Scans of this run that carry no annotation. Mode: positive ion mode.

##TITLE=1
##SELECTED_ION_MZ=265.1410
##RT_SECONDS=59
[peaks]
69.070/122
81.070/123
83.086/129
95.086/74
265.141/999

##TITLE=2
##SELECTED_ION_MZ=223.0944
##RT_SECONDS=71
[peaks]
123.080/84
145.065/69
177.091/161
200.914/60
223.095/999

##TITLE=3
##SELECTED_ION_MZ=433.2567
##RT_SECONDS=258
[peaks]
95.086/870
99.044/999
107.086/804
121.101/679
145.101/651
147.116/704
351.267/744
369.278/615
379.261/606
397.273/819

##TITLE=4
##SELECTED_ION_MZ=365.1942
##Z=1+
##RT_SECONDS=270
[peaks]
70.065/122
95.085/132
99.044/154
107.085/140
123.041/214
125.096/111
127.111/138
165.090/111
193.122/120
365.193/999

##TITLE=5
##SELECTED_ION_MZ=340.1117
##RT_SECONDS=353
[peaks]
67.054/15
79.054/12
81.070/13
93.070/17
95.086/17
105.033/21
107.085/13
149.060/20
298.274/15
340.113/999

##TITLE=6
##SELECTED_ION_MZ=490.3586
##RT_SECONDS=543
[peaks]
105.874/14
233.115/999
234.118/724
490.358/459

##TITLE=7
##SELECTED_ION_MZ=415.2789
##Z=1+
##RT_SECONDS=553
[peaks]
104.992/999
119.086/778
228.126/45
269.253/47
415.279/528

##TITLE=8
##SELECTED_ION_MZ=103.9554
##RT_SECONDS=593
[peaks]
54.044/50
62.929/999

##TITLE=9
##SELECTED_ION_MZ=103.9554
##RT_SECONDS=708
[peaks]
60.081/43
62.929/999
103.955/14

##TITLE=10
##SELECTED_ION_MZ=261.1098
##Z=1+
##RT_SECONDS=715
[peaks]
56.977/108
59.981/89
83.115/90
90.977/276
261.109/999

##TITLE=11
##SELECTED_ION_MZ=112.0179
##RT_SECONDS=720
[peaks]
70.942/999
71.940/42
72.937/11
79.996/10
88.004/35
88.952/566
89.002/370
97.009/19
98.007/202
106.963/148

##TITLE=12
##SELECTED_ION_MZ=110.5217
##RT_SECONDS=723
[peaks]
55.935/12
68.943/13
72.937/72
77.999/141
87.004/999
88.004/122
90.948/55
96.009/66
97.009/50
108.958/22

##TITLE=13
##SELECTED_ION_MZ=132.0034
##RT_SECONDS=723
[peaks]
62.929/505
72.937/999
88.004/355
90.903/320
90.948/587
97.009/209
99.003/321
113.964/623
121.966/406
122.019/605

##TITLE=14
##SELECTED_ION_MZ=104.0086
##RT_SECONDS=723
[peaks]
58.066/17
60.987/48
62.929/534
78.997/152
97.008/999
99.003/59

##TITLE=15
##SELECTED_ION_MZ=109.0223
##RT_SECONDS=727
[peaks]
51.940/25
67.935/999
68.935/23
68.943/41
72.937/34
85.945/48
86.006/153
87.004/160
90.948/22
103.956/30

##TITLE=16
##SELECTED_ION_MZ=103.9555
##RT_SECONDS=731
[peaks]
58.066/24
60.987/51
62.929/197
78.997/142
97.008/999
99.003/62

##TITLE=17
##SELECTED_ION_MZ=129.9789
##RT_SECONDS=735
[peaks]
70.942/205
71.930/133
87.004/999
88.952/289
96.009/113
97.008/488
107.950/147
111.968/125
113.964/306
125.961/261

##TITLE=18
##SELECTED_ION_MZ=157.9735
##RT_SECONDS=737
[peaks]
55.935/52
78.997/97
97.008/485
106.992/406
111.969/36
112.112/32
116.962/32
125.002/999
129.979/52
135.945/28

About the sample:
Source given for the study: environmental samples
Mass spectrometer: Q Exactive
Study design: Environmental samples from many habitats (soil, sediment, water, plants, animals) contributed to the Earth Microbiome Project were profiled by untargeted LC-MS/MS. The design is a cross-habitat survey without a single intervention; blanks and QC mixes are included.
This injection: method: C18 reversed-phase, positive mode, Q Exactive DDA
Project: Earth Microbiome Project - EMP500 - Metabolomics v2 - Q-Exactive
